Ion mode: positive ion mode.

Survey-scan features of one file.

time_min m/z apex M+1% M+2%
3.62 199.131 5.4e3 - -
3.63 312.150 3.9e3 - -
3.64 646.572 7.6e3 44 -
3.64 646.322 5.3e3 106 -
3.65 736.397 1.3e4 57 -
3.65 736.647 1.2e4 - -
3.65 736.149 8.0e3 47 -
3.65 981.861 4.1e3 - -
3.65 786.419 3.6e3 115 -
3.65 982.196 3.1e3 - -
3.65 331.204 1.7e4 21 -
3.65 239.969 1.1e4 - -
3.66 272.936 9.9e3 - -
3.66 255.945 2.2e4 - -
3.68 231.907 6.7e3 - -
3.68 737.402 8.3e3 - -
3.68 884.680 7.9e3 - -
3.68 884.880 6.6e3 - -
3.68 884.479 6.2e3 - -
3.68 737.733 4.2e3 - -
3.68 885.077 4.0e3 - -
3.69 737.236 6.1e3 91 -
3.69 219.899 3.2e3 - -
3.70 218.151 4.2e3 - -
3.71 416.353 3.6e3 - -
3.71 593.331 4.4e3 37 -
3.72 913.409 3.1e3 - -
3.72 537.674 3.1e3 71 -
3.73 857.463 6.0e3 131 -
3.73 595.349 6.0e3 35 -
3.74 171.992 3.5e3 - -
3.75 337.228 1.5e4 23 -
3.75 567.028 3.1e3 70 -
3.76 231.907 6.6e3 - -
3.76 264.121 6.3e3 - -
3.76 282.903 4.3e3 - -
3.76 256.954 3.9e3 - -
3.76 233.077 3.3e3 - -
3.77 232.927 1.1e4 - -
3.77 837.454 3.5e3 - -
3.77 272.936 9.9e3 - -
3.78 761.751 6.3e3 128 -
3.78 913.898 6.0e3 27 -
3.78 399.769 3.5e3 - -
3.78 914.092 7.6e3 - -
3.78 761.911 7.4e3 - -
3.78 914.291 7.3e3 - -
3.78 762.250 4.6e3 72 -
3.78 126.989 4.2e3 - -
3.78 914.693 3.4e3 - -
3.78 762.410 3.4e3 - -
3.79 152.062 1.7e4 12 -
3.79 231.910 6.3e3 - -
3.79 166.076 6.3e3 - -
3.79 761.741 5.1e3 160 -
3.79 914.495 5.0e3 - -
3.79 126.993 3.8e3 - -
3.79 385.147 1.6e4 - -
3.79 929.491 3.1e3 - -
3.79 186.035 3.1e3 - -
3.80 664.935 4.5e3 - -
3.80 664.736 3.2e3 - -
3.80 82.013 4.6e3 - -
3.80 665.131 4.2e3 - -
3.82 760.584 1.2e4 - -
3.82 274.968 3.1e3 - -
3.82 279.096 8.7e3 - -
3.82 61.008 4.2e3 - -
3.82 204.176 3.8e3 - -
3.83 239.969 1.1e4 - -
3.83 363.217 3.2e3 - -
3.83 676.797 6.9e3 72 -
3.83 872.221 5.0e3 - -
3.83 871.973 4.9e3 78 -
3.83 315.179 3.6e3 - -
3.83 219.899 3.2e3 - -
3.84 657.820 5.0e3 75 -
3.84 199.189 4.3e3 - -
3.84 844.452 3.6e3 - -
3.84 844.253 3.3e3 - -
3.84 975.105 3.1e3 92 -
3.84 219.896 3.2e3 - -
3.86 256.168 1.1e4 20 -
3.86 759.571 4.2e3 - -
3.86 166.076 1.7e4 - -
3.86 231.910 7.1e3 - -
3.86 163.052 5.7e3 - -
3.88 714.942 3.1e3 - -
3.88 714.799 4.0e3 - -
3.88 714.664 3.2e3 - -
3.89 833.770 3.6e3 - -
3.91 782.565 8.6e3 - -
3.91 808.581 4.2e3 - -
3.91 780.550 4.1e3 - -
3.91 758.567 9.1e3 - -
3.92 282.907 4.2e3 - -
3.93 783.570 3.6e3 - -
3.93 301.076 3.1e3 - -
3.93 787.607 3.3e3 - -
3.94 279.096 8.1e3 - -
3.94 761.586 7.7e3 - -
3.94 785.579 5.9e3 - -
3.94 834.362 3.9e3 - -
3.94 856.386 3.1e3 - -
3.94 759.568 4.3e3 - -
3.94 774.778 3.6e3 - -
3.94 780.552 3.1e3 - -
3.96 961.790 5.0e3 - -
3.96 784.581 4.8e3 - -
3.96 783.567 3.9e3 - -
3.96 617.143 3.2e3 - -
3.97 628.148 3.5e3 - -
3.97 238.178 3.2e3 - -
3.98 797.114 5.5e3 - -
3.98 639.155 4.1e3 - -
3.98 788.620 3.3e3 - -
3.98 638.904 3.2e3 - -
3.99 760.582 1.7e4 - -
3.99 282.907 3.9e3 - -
3.99 860.872 3.1e3 - -
3.99 786.598 7.4e3 52 -
3.99 650.161 5.6e3 - -
3.99 649.906 4.0e3 99 -
4.00 660.917 5.1e3 103 -
4.00 875.544 4.4e3 - -
4.00 774.844 3.6e3 - -
4.00 662.155 3.2e3 94 -
4.00 672.175 7.6e3 45 -
4.00 661.167 7.1e3 46 -
4.00 279.205 6.8e3 - -
4.00 671.922 5.1e3 96 -
4.00 662.408 4.3e3 - -
4.00 541.346 4.2e3 - -
4.00 714.708 4.1e3 - -
4.00 889.887 4.0e3 101 -
4.00 541.546 3.2e3 - -
4.01 684.420 5.0e3 - -
4.01 399.770 4.9e3 - -
4.01 673.412 4.0e3 - -
4.01 551.343 3.8e3 - -
4.01 905.561 3.2e3 - -
4.01 316.056 1.7e4 - -
4.01 198.941 1.6e4 - -
4.01 188.919 1.1e4 - -
4.01 280.097 9.6e3 - -
4.01 231.907 8.9e3 - -
4.02 272.936 9.5e3 - -
4.02 683.182 9.2e3 47 -
4.02 550.153 7.0e3 - -
4.02 904.893 6.0e3 - -
4.02 682.929 5.7e3 122 -
4.02 550.353 4.8e3 - -
4.02 684.170 4.4e3 87 -
4.02 549.951 4.3e3 - -
4.02 550.943 4.2e3 - -
4.02 559.356 3.4e3 - -
4.03 694.188 1.1e4 44 -
4.03 568.756 9.0e3 42 -
4.03 558.958 8.6e3 - -
4.03 693.935 8.1e3 118 -
4.03 695.427 7.5e3 - -
4.03 559.947 7.4e3 52 -
4.03 559.158 7.3e3 - -
4.03 558.756 6.3e3 - -
4.03 560.149 5.6e3 - -
4.03 919.241 5.6e3 121 -
4.03 568.163 5.2e3 - -
4.03 551.144 5.1e3 - -
4.03 695.181 4.2e3 113 -
4.03 569.156 3.9e3 - -
4.03 921.217 3.5e3 - -
4.03 555.551 3.4e3 - -
4.03 567.761 1.2e4 - -
4.03 567.965 9.8e3 - -
4.03 704.942 9.6e3 113 -
4.03 568.552 8.9e3 - -
4.03 568.953 8.3e3 - -
4.03 567.563 7.5e3 - -
4.03 706.180 6.9e3 89 -
4.03 559.745 6.3e3 - -
4.03 933.914 5.2e3 170 -
4.03 577.958 4.4e3 - -
4.03 935.897 3.9e3 93 -
4.03 564.356 3.9e3 - -
4.03 564.557 3.6e3 - -
4.04 576.569 1.6e4 - -
4.04 576.768 1.3e4 - -
4.04 705.197 1.3e4 46 -
4.04 576.365 1.2e4 - -
4.04 715.949 1.1e4 119 -
4.04 706.431 7.6e3 - -
4.04 576.965 6.4e3 - -
4.04 948.586 6.3e3 161 -
4.04 573.159 5.4e3 - -
4.04 572.962 3.7e3 - -
4.04 707.680 3.1e3 - -
4.04 574.153 3.1e3 - -
4.04 716.200 1.5e4 45 -
4.04 577.557 1.3e4 47 -
4.04 577.358 1.1e4 - -
